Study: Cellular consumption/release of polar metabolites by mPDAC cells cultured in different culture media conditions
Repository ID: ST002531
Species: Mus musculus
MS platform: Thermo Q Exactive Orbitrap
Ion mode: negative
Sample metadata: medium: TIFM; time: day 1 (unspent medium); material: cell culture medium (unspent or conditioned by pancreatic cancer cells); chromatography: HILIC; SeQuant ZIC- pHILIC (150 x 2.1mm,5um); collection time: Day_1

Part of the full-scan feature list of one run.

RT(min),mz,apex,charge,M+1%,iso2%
2.06,506.357,7.2e4,-,-,-
2.06,77.015,6.6e4,-,-,-
2.08,199.172,2.3e5,-,-,-
2.08,212.981,1.5e5,-,-,-
2.08,81.552,4.6e4,-,-,-
2.10,229.056,2.0e5,-,-,-
2.10,421.303,1.2e5,-,-,-
2.10,269.141,1.0e5,-,-,-
2.10,245.086,9.6e4,-,-,-
2.10,377.204,7.8e4,-,-,-
2.10,123.990,6.5e4,-,-,-
2.10,85.204,6.3e4,-,-,-
2.10,255.176,5.2e4,-,-,-
2.10,160.537,4.3e4,-,-,-
2.12,582.346,1.2e5,-,-,-
2.12,159.483,4.4e4,-,-,-
2.14,159.477,1.7e5,-,-,-
2.14,430.201,8.6e4,-,-,-
2.14,403.310,8.3e4,-,-,-
2.14,544.352,7.4e4,-,-,-
2.14,334.905,5.4e4,-,-,-
2.16,169.100,1.4e5,-,-,-
2.16,451.258,1.4e5,-,-,-
2.16,423.940,1.0e5,-,-,-
2.16,479.289,8.2e4,-,-,-
2.16,464.135,7.1e4,-,-,-
2.16,605.334,4.9e4,-,-,-
2.18,584.362,1.3e5,-,-,-
2.18,291.199,1.0e5,-,-,-
2.18,194.990,7.8e4,-,-,-
2.18,374.284,5.7e4,-,-,-
2.18,904.695,5.1e4,-,-,-
2.18,604.402,4.9e4,-,-,-
2.20,556.331,1.9e5,-,-,-
2.20,220.064,1.5e5,-,-,-
2.20,499.359,1.5e5,-,-,-
2.20,124.008,8.9e4,-,-,-
2.20,554.315,5.4e4,-,-,-
2.20,253.147,4.4e4,-,-,-
2.20,167.005,4.2e4,-,-,-
2.20,197.527,3.8e4,-,-,-
2.22,76.971,1.3e5,-,-,-
2.22,437.243,7.4e4,-,-,-
2.22,201.025,6.7e4,-,-,-
2.22,188.094,5.0e4,-,-,-
2.24,217.054,1.9e5,-,-,-
2.24,604.330,9.1e4,-,-,-
2.24,667.974,5.2e4,-,-,-
2.24,140.920,4.4e4,-,-,-
2.24,221.157,3.7e4,-,-,-
2.24,301.902,3.3e4,-,-,-
2.24,132.869,3.0e4,-,-,-
2.26,171.140,2.6e5,-,-,-
2.26,511.224,1.2e5,1,27,-
2.26,557.334,8.2e4,-,-,-
2.26,334.963,2.5e4,-,-,-
2.28,87.046,3.6e4,-,-,-
2.30,143.109,2.6e5,-,-,-
2.30,423.948,7.1e4,-,-,-
2.30,403.023,5.9e4,-,-,-
2.30,199.009,4.4e4,-,-,-
2.30,450.261,3.5e4,-,-,-
2.30,464.099,3.2e4,-,-,-
2.30,185.120,2.4e4,-,-,-
2.32,148.954,2.4e5,-,-,-
2.32,211.099,4.4e4,-,-,-
2.34,890.742,3.0e4,-,-,-
2.34,282.101,2.7e4,-,-,-
2.34,167.109,2.0e4,-,-,-
2.36,448.310,1.1e5,1,28,-
2.36,539.256,6.1e4,-,-,-
2.36,156.068,3.9e4,-,-,-
2.36,142.918,3.4e4,-,-,-
2.36,340.206,2.5e4,-,-,-
2.36,168.752,2.3e4,-,-,-
2.36,107.051,2.1e4,-,-,-
2.38,242.178,6.6e4,-,-,-
2.38,225.009,4.2e4,-,-,-
2.38,170.029,3.9e4,-,-,-
2.38,305.090,3.6e4,-,-,-
2.38,350.364,2.8e4,-,-,-
2.38,319.029,1.9e4,-,-,-
2.40,159.086,1.4e5,-,-,-
2.40,222.985,2.2e4,-,-,-
2.42,164.979,3.7e4,-,-,-
2.42,281.062,3.1e4,-,-,-
2.42,540.258,2.1e4,-,-,-
2.44,194.990,3.5e4,-,-,-
2.44,117.057,3.4e4,-,-,-
2.44,553.677,2.8e4,-,-,-
2.44,565.255,2.6e4,-,-,-
2.46,129.093,1.3e5,-,-,-
2.46,184.063,3.5e4,-,-,-
2.48,285.128,7.6e4,-,-,-
2.48,154.089,6.0e4,-,-,-
2.48,333.114,3.7e4,-,-,-
2.48,171.104,3.5e4,-,-,-
2.48,301.123,3.4e4,-,-,-
2.48,143.036,3.3e4,-,-,-
2.48,185.083,2.3e4,-,-,-
2.48,145.088,2.1e4,-,-,-
2.50,190.950,2.6e5,1,9,19
2.50,207.014,2.0e5,-,-,-
2.50,115.077,1.4e5,-,-,-
2.50,149.062,9.4e4,-,-,-
2.50,190.146,5.8e4,-,-,-
2.50,263.079,5.3e4,-,-,-
2.50,335.101,4.1e4,-,-,-
2.50,372.159,3.6e4,-,-,-
2.50,172.072,3.3e4,-,-,-
2.50,185.029,3.0e4,-,-,-
2.50,215.094,3.0e4,-,-,-
2.50,165.057,2.7e4,-,-,-
2.50,277.095,2.5e4,-,-,-
2.50,94.994,2.2e4,-,-,-
2.50,199.099,2.1e4,-,-,-
2.52,142.052,4.4e4,-,-,-
2.52,144.963,3.9e4,-,-,-
2.52,227.131,3.0e4,-,-,-
2.52,119.036,2.5e4,-,-,-
2.52,157.088,2.2e4,-,-,-
2.52,146.960,2.2e4,-,-,-
2.52,147.031,2.1e4,-,-,-
2.52,201.078,2.0e4,-,-,-
2.54,135.077,2.5e4,-,-,-
2.56,201.115,3.6e4,-,-,-
2.56,103.041,2.3e4,-,-,-
2.56,137.967,2.0e4,-,-,-
2.58,114.935,4.4e4,-,-,-
2.58,226.020,3.6e4,-,-,-
2.58,140.073,2.5e4,-,-,-
2.58,104.004,2.2e4,-,-,-
2.60,233.069,2.5e5,1,11,-
2.60,161.047,1.2e5,-,-,-
2.60,145.050,4.8e4,-,-,-
2.60,170.084,2.1e4,-,-,-
2.62,210.933,5.3e4,-,-,-
2.64,208.936,1.3e5,-,-,-
2.64,174.024,2.2e4,-,-,-
2.64,159.031,2.1e4,-,-,-
2.66,117.930,1.1e5,1,10,-
2.66,191.021,8.6e4,-,-,-
2.66,112.986,4.1e4,-,-,-
2.66,135.046,4.1e4,-,-,-
2.66,199.009,3.9e4,-,-,-
2.66,239.999,3.5e4,-,-,-
2.66,105.990,3.3e4,-,-,-
2.66,209.936,2.4e4,-,-,-
2.66,134.974,2.4e4,-,-,-
2.66,329.057,2.1e4,-,-,-
2.66,290.896,2.1e4,-,-,-
2.66,242.105,2.0e4,-,-,-
2.68,407.035,2.4e5,1,19,-
2.68,154.949,8.4e4,-,-,-
2.68,213.966,6.6e4,-,-,-
2.68,637.910,2.9e4,-,-,-
2.68,164.037,2.6e4,-,-,-
2.68,187.063,2.6e4,-,-,-
2.70,96.978,1.3e5,-,-,-
2.70,138.989,7.3e4,-,-,-
2.70,203.004,4.0e4,-,-,-
2.70,242.009,3.8e4,-,-,-
2.70,146.989,2.7e4,-,-,-
2.70,118.905,2.7e4,-,-,-
2.70,398.876,2.0e4,-,-,-
2.72,244.966,4.4e4,-,-,-
2.72,116.908,2.5e4,-,-,-
2.72,189.078,2.2e4,-,-,-
2.74,179.013,8.4e4,-,-,-
2.74,137.942,2.1e4,-,-,-
2.74,151.041,2.0e4,-,-,-
2.76,235.956,1.7e5,-,-,-
2.76,86.000,6.2e4,-,-,-
2.76,164.048,4.4e4,-,-,-
2.76,162.961,3.2e4,-,-,-
2.76,206.952,2.0e4,-,-,-
2.78,173.959,9.8e4,-,-,-
2.78,91.023,5.2e4,-,-,-
2.78,411.093,4.8e4,-,-,-
2.78,171.014,4.0e4,-,-,-
2.78,165.021,2.4e4,-,-,-
2.78,286.914,2.1e4,-,-,-
2.80,192.913,1.1e5,-,-,-
2.80,80.917,3.5e4,-,-,-
2.80,115.004,3.2e4,-,-,-
2.80,118.928,3.1e4,-,-,-
2.80,159.481,3.1e4,-,-,-
2.80,104.004,2.1e4,-,-,-
2.82,313.933,2.3e4,-,-,-
2.84,76.971,1.1e5,-,-,-
2.84,232.927,1.0e5,-,-,-
2.84,174.956,7.0e4,-,-,-
2.86,196.905,9.2e4,-,-,-
2.86,139.065,7.1e4,-,-,-
2.88,310.905,3.5e4,-,-,-
2.88,358.883,2.7e4,-,-,-
2.88,637.920,2.4e4,-,-,-
2.90,96.978,1.2e5,-,-,-
2.90,252.886,5.3e4,-,-,-
2.90,307.122,2.5e4,-,-,-
